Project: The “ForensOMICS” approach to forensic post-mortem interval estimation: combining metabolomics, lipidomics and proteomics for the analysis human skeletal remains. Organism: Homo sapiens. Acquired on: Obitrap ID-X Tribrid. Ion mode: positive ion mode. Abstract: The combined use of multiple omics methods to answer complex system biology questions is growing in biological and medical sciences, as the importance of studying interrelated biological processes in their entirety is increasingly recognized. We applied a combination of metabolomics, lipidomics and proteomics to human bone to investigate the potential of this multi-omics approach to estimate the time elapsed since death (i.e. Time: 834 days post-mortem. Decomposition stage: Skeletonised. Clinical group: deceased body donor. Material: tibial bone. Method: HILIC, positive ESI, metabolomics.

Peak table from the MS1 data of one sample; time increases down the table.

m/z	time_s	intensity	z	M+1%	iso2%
717.0056	118	3.6e5	-	-	-
608.0959	118	2.9e5	-	-	-
945.6487	118	2.2e5	-	-	-
622.7716	119	3.0e5	-	-	-
447.2817	119	2.5e5	-	-	-
552.3361	119	2.3e5	-	-	-
508.3099	119	1.9e5	-	-	-
666.1291	119	1.6e5	-	-	-
452.3573	119	1.6e5	-	-	-
546.3725	119	1.4e5	-	-	-
175.8753	119	1.2e5	-	-	-
175.8792	119	1.2e5	-	-	-
181.3784	119	1.1e5	-	-	-
227.1633	120	2.4e5	-	-	-
762.0463	120	2.4e5	-	-	-
651.7872	120	2.2e5	-	-	-
202.0770	120	1.2e5	-	-	-
739.0188	121	2.9e5	-	-	-
209.1530	121	1.5e5	-	-	-
702.9910	121	2.0e5	-	-	-
761.5381	122	4.1e5	-	-	-
513.3653	122	3.9e5	3	131	-
783.5593	122	2.9e5	-	-	-
298.1751	122	2.6e5	-	-	-
612.7590	122	2.5e5	-	-	-
627.4345	122	2.2e5	-	-	-
496.3827	122	1.6e5	-	-	-
500.3778	122	1.3e5	-	-	-
251.1633	122	1.3e5	-	-	-
192.3893	122	1.2e5	-	-	-
676.4201	123	2.7e5	-	-	-
329.0038	123	2.0e5	-	-	-
199.1798	123	1.3e5	-	-	-
675.9752	124	4.0e5	-	-	-
327.3805	124	3.7e5	-	-	-
425.1801	124	3.4e5	-	-	-
741.9580	124	3.3e5	-	-	-
266.1719	124	3.1e5	-	-	-
584.4354	124	2.4e5	-	-	-
805.5733	124	1.9e5	-	-	-
470.2374	124	1.6e5	-	-	-
235.1168	124	1.3e5	-	-	-
447.1615	125	3.2e5	-	-	-
586.7419	126	3.6e5	3	159	-
299.1091	126	2.8e5	-	-	-
763.5259	127	3.7e5	2	104	-
533.3730	127	4.1e5	-	-	-
237.1687	127	4.0e5	-	-	-
601.7509	127	3.9e5	-	-	-
544.3802	127	3.2e5	-	-	-
785.4808	127	2.2e5	-	-	-
807.5510	127	1.7e5	-	-	-
577.3973	128	3.7e5	-	-	-
559.3889	128	2.5e5	-	-	-
193.1426	128	2.0e5	-	-	-
645.7773	128	1.6e5	-	-	-
562.7246	129	3.9e5	-	-	-
212.1636	129	3.9e5	-	-	-
933.1369	129	3.5e5	-	-	-
294.1324	129	3.3e5	-	-	-
574.0643	129	3.1e5	-	-	-
408.7505	129	1.7e5	-	-	-
215.1245	129	1.7e5	-	-	-
417.7653	129	4.1e5	-	-	-
689.4244	129	3.4e5	2	111	-
860.5175	129	3.2e5	-	-	-
688.4812	129	3.1e5	-	-	-
733.0094	129	2.3e5	-	-	-
405.1513	130	3.9e5	-	-	-
904.5446	130	3.1e5	-	-	-
948.5711	130	2.4e5	-	-	-
733.9531	130	1.3e5	-	-	-
739.1717	130	3.9e5	3	114	-
701.1459	130	3.5e5	-	-	-
198.1482	130	1.8e5	-	-	-
328.1856	130	1.2e5	-	-	-
569.8936	130	1.1e5	2	97	-
239.1382	130	9.7e4	-	-	-
372.2122	130	8.0e4	-	-	-
172.1326	130	7.8e4	-	-	-
549.8434	131	4.1e5	-	-	-
754.5180	131	3.8e5	-	-	-
701.4800	131	2.1e5	-	-	-
771.0493	131	1.3e5	-	-	-
755.0223	131	9.3e4	-	-	-
302.2318	131	9.0e4	-	-	-
715.1522	131	3.1e5	3	136	-
280.1170	131	2.8e5	-	-	-
753.8470	131	2.7e5	3	110	-
363.2020	131	1.7e5	-	-	-
570.1445	131	1.7e5	-	-	-
384.2228	131	1.1e5	-	-	-
777.0359	131	1.0e5	-	-	-
283.1509	131	8.9e4	-	-	-
763.4691	131	8.6e4	2	84	-
209.1377	132	3.9e5	-	-	-
729.8282	132	2.2e5	3	116	-
229.1175	132	1.5e5	-	-	-
581.1508	132	1.3e5	-	-	-
754.8500	132	1.0e5	-	-	-
798.5463	132	1.0e5	2	106	-
428.2482	132	9.1e4	-	-	-
340.3568	133	2.0e5	-	-	-
705.0105	133	1.6e5	-	-	-
253.1638	133	1.5e5	-	-	-
684.5601	133	1.4e5	-	-	-
580.8999	133	1.0e5	2	100	-
663.4522	133	8.8e4	-	-	-
817.6422	133	8.6e4	-	-	-
861.6676	133	8.0e4	-	-	-
842.5729	133	7.9e4	-	-	-
472.2743	133	7.2e4	-	-	-
768.5225	133	1.2e5	3	179	-
744.5026	133	1.2e5	3	108	-
203.0807	133	8.8e4	-	-	-
592.1574	133	8.2e4	-	-	-
615.3806	134	2.8e5	2	62	-
245.1352	134	1.4e5	-	-	-
358.2430	134	1.3e5	-	-	-
239.0807	134	9.9e4	-	-	-
292.1259	134	9.4e4	-	-	-
476.2872	134	8.6e4	-	-	-
783.1976	134	7.8e4	3	132	-
784.5324	134	7.3e4	-	-	-
284.3302	134	2.6e5	-	-	-
342.3724	134	1.8e5	-	-	-
637.3936	134	1.6e5	2	64	-
242.2834	134	1.4e5	-	-	-
570.4715	134	1.1e5	-	-	-
314.1701	134	1.1e5	-	-	-
317.2062	134	1.1e5	-	-	-
402.2690	134	8.6e4	-	-	-
254.1378	135	3.6e5	-	-	-
294.1303	135	3.4e5	1	14	-
542.4401	135	9.8e4	-	-	-
236.1273	135	7.7e4	-	-	-
366.2247	135	2.0e5	1	28	-
344.2423	135	1.7e5	-	-	-
186.1118	135	1.5e5	-	-	-
327.0071	135	1.4e5	-	-	-
326.2315	135	1.2e5	-	-	-
296.1231	135	9.4e4	-	-	-
574.1430	136	7.4e4	-	-	-
429.2164	137	3.4e5	1	32	-
134.0629	137	1.9e5	-	-	-
659.4071	137	1.5e5	2	69	-
267.1793	137	1.4e5	-	-	-
201.1091	137	1.3e5	-	-	-
310.1364	137	1.1e5	-	-	-
273.1800	137	9.9e4	-	-	-
140.0701	137	9.8e4	-	-	-
286.3095	137	8.5e4	-	-	-
681.4190	137	8.1e4	2	64	-
295.1621	137	7.8e4	-	-	-
490.3200	137	7.7e4	-	-	-
258.2782	138	2.1e5	-	-	-
185.0914	138	1.6e5	-	-	-
288.1545	138	9.4e4	-	-	-
228.2678	138	3.6e5	1	17	-
226.1179	138	1.1e5	-	-	-
395.2285	138	8.1e4	-	-	-
588.3671	138	7.6e4	-	-	-
689.4243	138	7.5e4	-	-	-
183.1121	139	1.7e5	-	-	-
244.1535	139	1.0e5	-	-	-
139.0861	139	8.9e4	-	-	-
215.1019	139	1.7e5	-	-	-
238.1066	139	1.5e5	-	-	-
208.1325	139	8.7e4	-	-	-
135.0547	139	8.5e4	-	-	-
237.0838	139	8.3e4	-	-	-
273.1435	139	7.5e4	-	-	-
226.1430	140	2.4e5	1	15	-
340.1959	140	1.5e5	-	-	-
262.1041	140	1.5e5	-	-	-
128.0701	140	1.2e5	-	-	-
170.1169	140	1.2e5	-	-	-
404.2173	140	1.1e5	-	-	-
298.1751	140	1.1e5	-	-	-
199.1070	140	1.0e5	-	-	-
173.0915	140	9.0e4	-	-	-
255.1330	140	8.6e4	-	-	-
323.1379	140	8.0e4	-	-	-
258.1440	140	7.8e4	-	-	-
295.1252	140	7.2e4	-	-	-
879.6093	141	1.3e5	-	-	-
174.0755	141	7.7e4	-	-	-
210.1096	141	7.2e4	-	-	-
346.2581	142	2.9e5	1	15	-
328.2472	142	1.6e5	-	-	-
368.2404	142	1.5e5	-	-	-
229.1539	142	8.3e4	-	-	-
211.0683	142	8.1e4	-	-	-
296.1694	142	3.9e5	1	11	-
309.1223	143	1.3e5	1	20	-
244.2051	143	1.1e5	-	-	-
443.2319	143	7.8e4	-	-	-
733.4514	143	7.4e4	-	-	-
224.1274	143	2.8e5	-	-	-
213.1226	143	1.4e5	-	-	-
223.1068	143	7.9e4	-	-	-
225.1226	145	1.7e5	-	-	-
127.0497	145	1.4e5	-	-	-
271.1280	145	8.0e4	-	-	-
317.2061	146	2.6e5	-	-	-
238.1177	146	8.9e4	-	-	-
616.4566	146	3.7e5	-	-	-
643.4043	146	2.9e5	-	-	-
231.1195	146	2.6e5	-	-	-
772.6123	146	2.4e5	-	-	-
327.2003	146	1.9e5	-	-	-
901.6228	146	1.8e5	-	-	-
822.0697	146	1.5e5	-	-	-
771.0494	146	1.5e5	-	-	-
865.5936	146	1.5e5	1	51	-
528.4046	146	1.5e5	-	-	-
660.9842	146	1.4e5	-	-	-
880.6121	146	1.4e5	-	-	-
526.4299	146	1.4e5	-	-	-
133.0854	146	1.3e5	-	-	-
445.2873	146	1.2e5	-	-	-
656.5292	146	1.1e5	-	-	-
647.4036	146	1.1e5	-	-	-
330.2013	146	1.0e5	-	-	-
820.0098	146	9.8e4	-	-	-
423.2743	146	9.6e4	-	-	-
281.1465	146	9.1e4	-	-	-
837.0882	146	9.0e4	-	-	-
210.1230	146	7.9e4	-	-	-
815.0742	146	7.7e4	-	-	-
355.2324	146	7.7e4	-	-	-
924.6384	146	7.5e4	-	-	-
182.0917	146	7.3e4	-	-	-
260.0886	146	7.2e4	-	-	-
508.9924	146	7.2e4	-	-	-
186.2209	147	1.8e5	-	-	-
443.2855	147	8.7e4	-	-	-
137.0704	148	4.0e5	-	-	-
552.6843	148	1.3e5	-	-	-
253.1637	148	1.1e5	-	-	-
151.0959	148	9.2e4	-	-	-
611.3856	148	7.9e4	-	-	-
254.1127	148	7.7e4	-	-	-
253.0786	149	2.6e5	-	-	-
238.1641	149	1.9e5	-	-	-
608.3836	149	1.7e5	-	-	-
438.3780	149	1.4e5	-	-	-
491.8745	149	1.3e5	-	-	-
832.6331	149	1.2e5	-	-	-
276.1545	149	9.3e4	-	-	-
508.4558	149	8.0e4	-	-	-
514.3890	149	7.6e4	-	-	-
748.5346	150	4.2e5	-	-	-
660.4828	150	4.1e5	-	-	-
623.9525	150	4.1e5	2	53	-
505.3885	150	4.0e5	2	65	-
231.0967	150	3.8e5	-	-	-
756.0308	150	3.7e5	-	-	-
579.9262	150	3.7e5	-	-	-
326.3770	150	3.6e5	-	-	-
778.0434	150	3.6e5	-	-	-
643.4040	150	3.0e5	-	-	-
857.5963	150	2.8e5	-	-	-
668.4804	150	2.8e5	-	-	-
948.7165	150	2.6e5	-	-	-
621.3914	150	2.5e5	-	-	-
298.2003	150	2.5e5	-	-	-
904.6901	150	2.4e5	1	86	-
731.4568	150	2.3e5	-	-	-
800.0567	150	2.2e5	-	-	-
860.6637	150	2.2e5	-	-	-
646.4670	150	2.2e5	-	-	-
173.4594	150	2.2e5	-	-	-
553.7234	150	2.1e5	-	-	-
665.4173	150	2.1e5	2	79	-
992.7423	150	2.0e5	1	55	-
816.6383	150	2.0e5	-	-	-
356.1809	150	2.0e5	-	-	-
772.6120	150	1.9e5	1	49	-
690.4932	150	1.9e5	2	55	-
709.4431	150	1.9e5	-	-	-
652.4095	150	1.8e5	-	-	-
687.4304	150	1.8e5	2	74	-
602.4409	150	1.8e5	-	-	-
523.3342	150	1.8e5	-	-	-
876.6580	150	1.7e5	1	44	-
836.5861	150	1.7e5	-	-	-
778.5452	150	1.7e5	-	-	-
482.4040	150	1.6e5	-	-	-
902.1244	150	1.6e5	-	-	-
920.6853	150	1.6e5	1	46	-
638.9712	150	1.6e5	-	-	-
607.7621	150	1.5e5	-	-	-
727.0235	150	1.4e5	-	-	-
744.5814	150	1.4e5	-	-	-
570.4561	150	1.4e5	-	-	-
243.1195	150	1.4e5	-	-	-
640.5338	150	1.4e5	-	-	-
844.0825	150	1.3e5	-	-	-
558.4154	150	1.3e5	-	-	-
700.5550	150	1.2e5	-	-	-
568.3548	150	1.2e5	3	134	-
842.0228	150	1.2e5	-	-	-
596.5079	150	1.2e5	-	-	-
251.1845	150	1.2e5	-	-	-
923.6357	150	1.2e5	1	73	-
325.2263	150	1.2e5	-	-	-
740.4612	150	1.1e5	-	-	-
599.8797	150	1.1e5	-	-	-
581.7007	150	1.1e5	3	92	-
721.5046	150	1.1e5	-	-	-
616.9584	150	1.1e5	-	-	-
964.7114	150	1.1e5	-	-	-
538.3433	150	1.1e5	-	-	-
627.0998	150	1.0e5	-	-	-
705.0098	150	1.0e5	-	-	-
468.3884	150	9.9e4	-	-	-
584.3632	150	9.9e4	-	-	-
598.4183	150	9.9e4	-	-	-
151.0861	150	9.5e4	-	-	-
540.4452	150	9.5e4	-	-	-
572.9316	150	9.4e4	-	-	-
389.2568	150	9.3e4	-	-	-
533.3391	150	9.0e4	2	71	-
512.4145	150	9.0e4	-	-	-
464.4297	150	9.0e4	-	-	-
722.5072	150	8.8e4	-	-	-
394.3518	150	8.7e4	-	-	-
729.5898	150	8.5e4	-	-	-
479.3086	150	8.4e4	-	-	-
496.4195	150	8.2e4	-	-	-
612.5029	150	8.1e4	-	-	-
577.8665	150	8.1e4	-	-	-
555.8534	150	8.0e4	-	-	-
452.3939	150	8.0e4	-	-	-
524.4508	150	7.8e4	-	-	-
552.4821	150	7.6e4	-	-	-
553.0199	150	7.6e4	-	-	-
822.0046	150	7.4e4	-	-	-
614.4817	150	7.3e4	-	-	-
338.1928	151	2.2e5	-	-	-
309.2259	151	7.7e4	-	-	-
366.2247	152	3.0e5	-	-	-
594.4433	152	2.7e5	-	-	-
312.2007	152	2.1e5	-	-	-
240.1585	152	2.0e5	-	-	-
368.2403	152	1.7e5	-	-	-
949.7203	152	1.5e5	-	-	-
858.6003	152	1.5e5	-	-	-
583.3646	152	1.5e5	-	-	-
580.4277	152	1.4e5	-	-	-
788.6068	152	1.4e5	-	-	-
308.2210	152	1.4e5	-	-	-
378.1633	152	1.4e5	-	-	-
340.2091	152	1.3e5	-	-	-
318.2266	152	1.2e5	-	-	-
483.8772	152	1.1e5	-	-	-
300.2160	152	1.1e5	-	-	-
902.6261	152	1.0e5	-	-	-
463.2158	152	9.8e4	-	-	-
333.2526	152	9.2e4	-	-	-
583.0311	152	8.1e4	-	-	-
965.7152	152	8.0e4	-	-	-
388.2323	152	7.3e4	-	-	-
346.2580	152	1.6e5	-	-	-
328.2472	152	1.2e5	-	-	-
112.0752	152	8.8e4	-	-	-
352.1473	152	8.1e4	-	-	-
554.3919	152	7.6e4	-	-	-
365.1565	153	2.4e5	-	-	-
279.1308	153	1.6e5	-	-	-
966.5845	153	3.7e5	1	46	14
835.5265	153	3.6e5	-	-	-
326.2316	153	2.6e5	-	-	-
198.1118	153	2.5e5	-	-	-
257.1488	153	2.3e5	-	-	-
267.1310	153	1.5e5	-	-	-
330.1649	153	1.5e5	-	-	-
378.2002	153	8.3e4	-	-	-
441.2335	153	7.3e4	-	-	-
330.2014	154	3.8e5	-	-	-
271.1644	154	3.4e5	-	-	-
342.1653	154	2.9e5	-	-	-
289.1425	154	2.6e5	-	-	-
356.2174	154	2.1e5	-	-	-
282.1439	154	2.0e5	-	-	-
312.1545	154	1.7e5	-	-	-
123.0436	154	1.6e5	-	-	-
269.1488	154	1.5e5	-	-	-
245.1488	154	1.5e5	-	-	-
317.2062	154	1.4e5	-	-	-
371.1598	154	1.4e5	-	-	-
364.1477	154	1.4e5	-	-	-
293.1465	154	1.4e5	-	-	-
352.1842	154	1.2e5	-	-	-
397.2076	154	1.2e5	-	-	-
132.1014	154	1.2e5	-	-	-
114.0545	154	1.1e5	-	-	-
116.0701	154	1.1e5	-	-	-
451.2524	154	1.1e5	-	-	-
